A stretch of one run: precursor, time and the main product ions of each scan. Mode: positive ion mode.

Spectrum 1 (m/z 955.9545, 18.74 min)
83.0492 96, 147.1172 125, 163.0157 48, 227.0470 47, 239.0474 68, 337.0241 488, 338.0276 62, 393.0866 122, 525.1802 72, 581.2427 334, 582.2458 109, 637.3053 1000, 638.3088 364, 639.3115 86

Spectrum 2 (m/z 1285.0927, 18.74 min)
337.0237 353, 393.0862 259, 469.1174 101, 525.1799 321, 526.1834 95, 581.2424 451, 582.2456 150, 637.3051 743, 638.3087 270, 659.2870 1000, 660.2902 368, 661.2928 78, 1273.6012 158, 1274.6060 117

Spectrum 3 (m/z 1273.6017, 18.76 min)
239.0468 88, 337.0233 570, 338.0270 68, 393.0859 411, 394.0893 70, 469.1170 150, 525.1794 409, 526.1829 115, 581.2419 475, 582.2454 142, 637.3044 1000, 638.3077 407, 639.3106 85, 1273.6003 131

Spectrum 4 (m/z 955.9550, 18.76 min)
83.0491 83, 147.1168 113, 163.0158 44, 175.0155 44, 239.0470 67, 337.0234 471, 338.0271 60, 393.0860 117, 525.1794 67, 581.2419 335, 582.2451 110, 637.3043 1000, 638.3076 370, 639.3107 89

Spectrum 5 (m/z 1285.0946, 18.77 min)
337.0234 354, 393.0859 265, 469.1173 98, 525.1793 329, 526.1822 92, 581.2418 462, 582.2450 151, 637.3046 742, 638.3079 284, 659.2861 1000, 660.2895 353, 661.2918 72, 1273.6017 153, 1274.6047 117

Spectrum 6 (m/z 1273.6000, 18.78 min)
239.0472 82, 337.0241 517, 338.0274 62, 393.0868 361, 394.0902 58, 469.1180 130, 525.1806 366, 526.1841 99, 581.2431 429, 582.2468 135, 637.3060 1000, 638.3094 375, 639.3126 71, 1273.6041 123

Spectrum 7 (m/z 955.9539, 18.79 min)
83.0491 96, 147.1171 119, 163.0158 47, 227.0470 48, 239.0468 67, 337.0239 493, 338.0275 62, 393.0866 123, 525.1804 73, 581.2424 322, 582.2459 98, 637.3051 1000, 638.3087 355, 639.3109 87

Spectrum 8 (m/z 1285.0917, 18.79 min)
337.0239 342, 393.0865 273, 469.1176 93, 525.1800 329, 526.1841 93, 581.2426 438, 582.2458 138, 637.3051 714, 638.3082 254, 659.2872 1000, 660.2903 366, 661.2928 79, 1273.6029 156, 1274.6041 121

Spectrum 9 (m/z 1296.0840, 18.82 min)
659.2872 1000, 660.2908 368, 661.2936 81, 977.4359 227, 977.9380 257, 978.4395 158, 978.9407 62

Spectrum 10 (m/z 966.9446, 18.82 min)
83.0491 81, 147.1171 82, 239.0468 59, 337.0244 402, 393.0862 98, 525.1802 60, 581.2429 265, 582.2468 83, 637.3047 802, 638.3088 298, 639.3106 66, 659.2872 1000, 660.2902 390, 661.2924 86

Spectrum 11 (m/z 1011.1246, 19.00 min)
681.4124 1000, 681.9144 64, 682.4158 451, 683.4192 116

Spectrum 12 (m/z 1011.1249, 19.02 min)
681.4122 1000, 681.9144 66, 682.4158 472, 683.4188 110

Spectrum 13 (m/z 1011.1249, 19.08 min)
681.4120 1000, 681.9135 57, 682.4154 468, 683.4185 105

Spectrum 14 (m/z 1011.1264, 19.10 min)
681.4129 1000, 681.9144 63, 682.4163 471, 683.4193 110

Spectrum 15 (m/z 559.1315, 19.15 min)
559.1313 1000

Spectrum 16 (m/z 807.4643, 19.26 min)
184.0740 76, 489.2448 40, 505.2399 41, 807.4659 1000

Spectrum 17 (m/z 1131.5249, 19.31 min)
434.2438 56, 446.2065 55, 447.2149 64, 460.2244 148, 461.2318 143, 462.2365 50, 505.2230 122, 506.2292 41, 533.2542 436, 534.2586 160, 593.2756 1000, 594.2786 385, 595.2812 90

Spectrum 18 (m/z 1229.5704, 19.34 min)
460.2233 69, 461.2310 70, 505.2249 66, 533.2541 366, 534.2572 140, 539.2428 48, 561.2219 106, 562.2260 43, 593.2759 1000, 594.2785 426, 595.2833 91, 637.2412 84, 638.2433 42

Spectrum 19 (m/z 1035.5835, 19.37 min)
434.2444 55, 445.2032 57, 446.2081 92, 447.2171 85, 459.2173 56, 460.2253 222, 461.2335 213, 462.2356 60, 505.2245 117, 533.2554 202, 534.2589 87, 593.2751 1000, 594.2789 429, 595.2814 73

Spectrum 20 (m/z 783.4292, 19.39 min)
184.0740 29, 305.2128 27, 329.0293 31, 555.2200 69, 783.4299 1000

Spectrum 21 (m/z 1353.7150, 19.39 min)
533.2544 225, 534.2584 71, 593.2758 1000, 594.2785 386, 595.2812 85

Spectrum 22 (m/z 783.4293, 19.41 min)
184.0735 30, 228.9751 19, 270.9853 17, 305.2116 17, 329.0287 33, 555.2206 57, 783.4289 1000

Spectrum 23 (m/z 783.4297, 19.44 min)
184.0737 18, 270.9854 27, 329.0283 48, 555.2203 55, 556.2256 16, 783.4295 1000

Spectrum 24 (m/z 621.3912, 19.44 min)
210.9198 76, 212.9154 62, 225.9312 76, 227.9262 108, 228.9112 104, 229.9212 70, 245.9374 99, 246.9202 65, 305.2110 79, 563.3481 201, 564.3505 117, 619.4398 60, 621.3907 1000

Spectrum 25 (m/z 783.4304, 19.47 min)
184.0734 24, 198.9656 17, 270.9863 23, 288.9958 15, 329.0278 50, 555.2203 56, 783.4294 1000

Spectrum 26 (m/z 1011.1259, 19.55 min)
681.4124 1000, 682.4157 461, 683.4188 126

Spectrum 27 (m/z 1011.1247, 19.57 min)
681.4118 1000, 682.4149 446, 683.4186 115

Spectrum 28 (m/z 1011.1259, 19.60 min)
681.4124 1000, 682.4158 423, 683.4189 101

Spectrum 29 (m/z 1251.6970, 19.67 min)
460.2252 72, 461.2334 91, 505.2224 44, 533.2549 603, 534.2582 223, 535.2615 41, 593.2761 1000, 594.2791 384, 595.2822 70

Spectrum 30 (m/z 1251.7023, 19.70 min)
460.2260 61, 461.2321 79, 533.2548 561, 534.2587 198, 593.2759 1000, 594.2787 381, 595.2814 73

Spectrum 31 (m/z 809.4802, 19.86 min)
184.0729 62, 270.9855 29, 543.2908 31, 555.2188 42, 739.4385 40, 809.4796 1000

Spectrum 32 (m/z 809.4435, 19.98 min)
270.9862 23, 286.9815 20, 329.0268 49, 555.2219 25, 809.4463 1000

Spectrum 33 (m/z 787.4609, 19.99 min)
325.2353 74, 351.2519 61, 551.2498 77, 561.4487 1000, 562.4524 358, 563.4580 85, 577.2641 105, 787.4627 297

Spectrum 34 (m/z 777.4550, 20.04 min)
86.0965 52, 124.9995 51, 184.0737 352, 489.2473 72, 490.2519 26, 529.2779 26, 777.4554 1000

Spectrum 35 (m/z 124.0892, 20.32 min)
83.0604 53, 121.0880 31, 122.0966 357, 124.0871 1000

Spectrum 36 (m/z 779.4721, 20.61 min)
86.0963 24, 124.9995 37, 184.0736 193, 353.3033 73, 477.2446 53, 555.4020 51, 713.3882 22, 779.4705 1000

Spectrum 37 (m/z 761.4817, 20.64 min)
79.0544 39, 81.0704 56, 91.0542 64, 93.0704 55, 105.0697 47, 133.1009 41, 147.1168 43, 213.1635 49, 231.1748 37, 305.2107 110, 335.2586 122, 489.2458 94, 761.4802 1000

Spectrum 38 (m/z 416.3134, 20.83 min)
110.0973 41, 138.0916 133, 416.3140 1000

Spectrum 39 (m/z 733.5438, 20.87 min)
226.9514 31, 393.2980 109, 733.5436 1000

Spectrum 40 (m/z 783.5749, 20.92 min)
393.2978 1000, 393.3336 56, 394.3013 230, 413.2665 466, 414.2693 101

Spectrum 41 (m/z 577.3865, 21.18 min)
271.1674 29, 307.2265 30, 327.1942 31, 329.2083 46, 575.4144 126, 577.3863 1000

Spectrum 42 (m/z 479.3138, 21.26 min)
381.2042 66, 391.2250 328, 392.2304 133, 417.2768 46, 432.3006 1000, 433.3042 273

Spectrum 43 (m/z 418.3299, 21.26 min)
69.0702 21, 140.1074 234, 418.3299 1000

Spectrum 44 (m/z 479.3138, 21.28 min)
381.2036 72, 391.2249 378, 392.2292 102, 417.2770 87, 432.3000 1000, 433.3034 338

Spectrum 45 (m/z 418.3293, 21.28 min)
140.1073 268, 141.1103 34, 418.3299 1000

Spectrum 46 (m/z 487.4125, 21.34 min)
485.3606 70, 485.3951 94, 487.4124 1000

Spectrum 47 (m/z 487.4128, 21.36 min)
485.3602 51, 485.3962 82, 487.4127 1000

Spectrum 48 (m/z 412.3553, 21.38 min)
411.3258 38, 412.3550 1000

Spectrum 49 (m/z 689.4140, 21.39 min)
379.0905 533, 380.0933 85, 411.1168 1000, 412.1202 196, 689.4118 124

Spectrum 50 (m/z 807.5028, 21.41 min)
91.0542 21, 93.0697 23, 505.2775 55, 543.2917 25, 807.5025 1000

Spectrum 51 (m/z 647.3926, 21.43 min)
645.5430 40, 647.3928 1000

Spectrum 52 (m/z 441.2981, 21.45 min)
315.1575 134, 441.2982 1000

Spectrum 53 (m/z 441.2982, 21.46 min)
315.1572 146, 441.2985 1000

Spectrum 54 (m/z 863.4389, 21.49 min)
83.0493 26, 181.0265 253, 795.5011 546, 796.5043 282, 797.5089 75, 863.4384 1000

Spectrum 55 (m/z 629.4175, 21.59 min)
305.2121 40, 325.2142 73, 327.1931 54, 381.2401 29, 627.4598 26, 629.4167 1000

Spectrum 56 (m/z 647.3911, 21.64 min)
579.4023 54, 580.4048 22, 647.3912 1000

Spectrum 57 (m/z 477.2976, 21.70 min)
389.2086 1000, 390.2130 280, 475.4101 56

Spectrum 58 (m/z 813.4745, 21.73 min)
745.4861 1000, 746.4894 398, 747.4924 104

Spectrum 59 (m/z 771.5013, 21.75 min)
67.0540 16, 81.0700 16, 85.0282 11, 493.2777 40, 494.2808 13, 519.2929 18, 771.5017 1000

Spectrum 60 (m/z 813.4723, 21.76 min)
745.4858 1000, 746.4883 399, 747.4907 118

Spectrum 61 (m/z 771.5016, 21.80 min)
73.0284 14, 81.0695 17, 85.0285 16, 97.0282 25, 493.2761 39, 494.2800 14, 519.2916 32, 771.5007 1000

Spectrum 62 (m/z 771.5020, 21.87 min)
67.0544 12, 73.0285 14, 79.0542 9, 81.0700 12, 85.0290 17, 91.0545 10, 93.0703 11, 95.0856 9, 97.0290 10, 491.2610 25, 492.2646 8, 493.2775 13, 521.3074 11, 771.5017 1000

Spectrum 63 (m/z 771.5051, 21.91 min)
79.0545 11, 81.0700 16, 85.0290 10, 91.0539 10, 93.0703 11, 95.0856 10, 97.0282 14, 226.9523 17, 491.2618 17, 492.2692 9, 495.2923 17, 517.2777 20, 518.2806 9, 771.5018 1000

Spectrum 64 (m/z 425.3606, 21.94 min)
423.3433 164, 425.3601 1000

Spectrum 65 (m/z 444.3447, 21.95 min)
110.0967 31, 138.0919 75, 444.3444 1000

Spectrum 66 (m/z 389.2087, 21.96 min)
388.3545 121, 389.2087 1000, 389.3391 89

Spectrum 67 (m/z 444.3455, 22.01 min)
110.0964 47, 112.0753 41, 138.0912 63, 168.1383 90, 442.3576 46, 444.3444 1000

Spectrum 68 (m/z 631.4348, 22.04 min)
109.1019 33, 325.2147 74, 329.2103 42, 629.5115 38, 631.4337 1000

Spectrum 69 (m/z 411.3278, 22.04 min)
159.0455 426, 325.2533 151, 411.3274 1000

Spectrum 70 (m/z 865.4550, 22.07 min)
181.0262 69, 797.5187 188, 798.5193 61, 799.5186 20, 865.4544 1000

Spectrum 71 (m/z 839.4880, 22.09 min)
771.5015 1000, 772.5048 441, 773.5072 120

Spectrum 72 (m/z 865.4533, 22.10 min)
181.0266 93, 797.4442 51, 797.5181 341, 798.5212 146, 865.4543 1000

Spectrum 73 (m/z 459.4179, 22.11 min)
457.3501 58, 457.4015 116, 459.4170 1000

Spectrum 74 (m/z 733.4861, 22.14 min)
491.2621 50, 733.4868 1000

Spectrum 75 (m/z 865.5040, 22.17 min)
797.5180 1000, 798.5208 499, 799.5229 119

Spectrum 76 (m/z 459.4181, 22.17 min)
160.0500 82, 457.3509 95, 457.4005 102, 459.4173 1000

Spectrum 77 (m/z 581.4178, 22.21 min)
271.1678 36, 305.2128 15, 311.2573 21, 327.1940 33, 333.2408 17, 581.4173 1000

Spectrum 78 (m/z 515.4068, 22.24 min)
193.1201 1000, 194.1236 104, 237.1100 323, 515.4064 45

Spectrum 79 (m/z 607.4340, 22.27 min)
329.2083 54, 605.4265 95, 607.4332 1000

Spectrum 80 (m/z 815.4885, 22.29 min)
747.5013 1000, 748.5054 390, 749.5076 119

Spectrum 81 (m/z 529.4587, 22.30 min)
275.1154 34, 293.1267 178, 311.1384 25, 527.4436 152, 529.4592 1000

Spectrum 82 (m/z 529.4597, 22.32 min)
275.1151 24, 293.1273 121, 311.1352 16, 527.4438 75, 529.4601 1000

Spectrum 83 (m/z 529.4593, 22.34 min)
275.1150 37, 293.1265 177, 294.1310 19, 311.1378 20, 527.4432 79, 529.4589 1000

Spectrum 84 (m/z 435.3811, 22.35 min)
137.0962 35, 283.2636 87, 340.3215 104, 435.3817 1000

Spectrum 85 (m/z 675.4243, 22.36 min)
607.4345 40, 675.4226 1000

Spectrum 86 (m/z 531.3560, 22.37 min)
275.1157 124, 293.1259 790, 294.1283 128, 311.1364 120, 529.4586 1000, 531.3546 456

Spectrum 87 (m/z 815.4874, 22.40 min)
747.5018 1000, 748.5044 473, 749.5076 109

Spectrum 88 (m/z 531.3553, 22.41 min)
275.1157 73, 293.1265 640, 294.1306 114, 311.1375 95, 529.4599 1000, 531.3561 303

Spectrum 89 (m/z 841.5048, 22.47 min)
773.5176 1000, 774.5215 483, 775.5236 122

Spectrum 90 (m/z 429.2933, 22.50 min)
90.9771 75, 158.9646 74, 226.9516 88, 324.2458 508, 325.2509 135, 393.3165 1000, 394.3191 212

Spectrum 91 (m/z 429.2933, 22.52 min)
90.9768 45, 158.9644 67, 226.9521 90, 324.2464 537, 325.2510 146, 393.3167 1000, 394.3198 260

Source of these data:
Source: Pseudo-nitzschia multistriata
Instrument: Bruker Daltonics maXis series
Preparation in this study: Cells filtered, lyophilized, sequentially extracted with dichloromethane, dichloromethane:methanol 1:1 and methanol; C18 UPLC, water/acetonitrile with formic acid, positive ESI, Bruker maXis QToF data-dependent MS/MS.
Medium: artificial sea water
Material: cell pellet endo-metabolites
Dataset: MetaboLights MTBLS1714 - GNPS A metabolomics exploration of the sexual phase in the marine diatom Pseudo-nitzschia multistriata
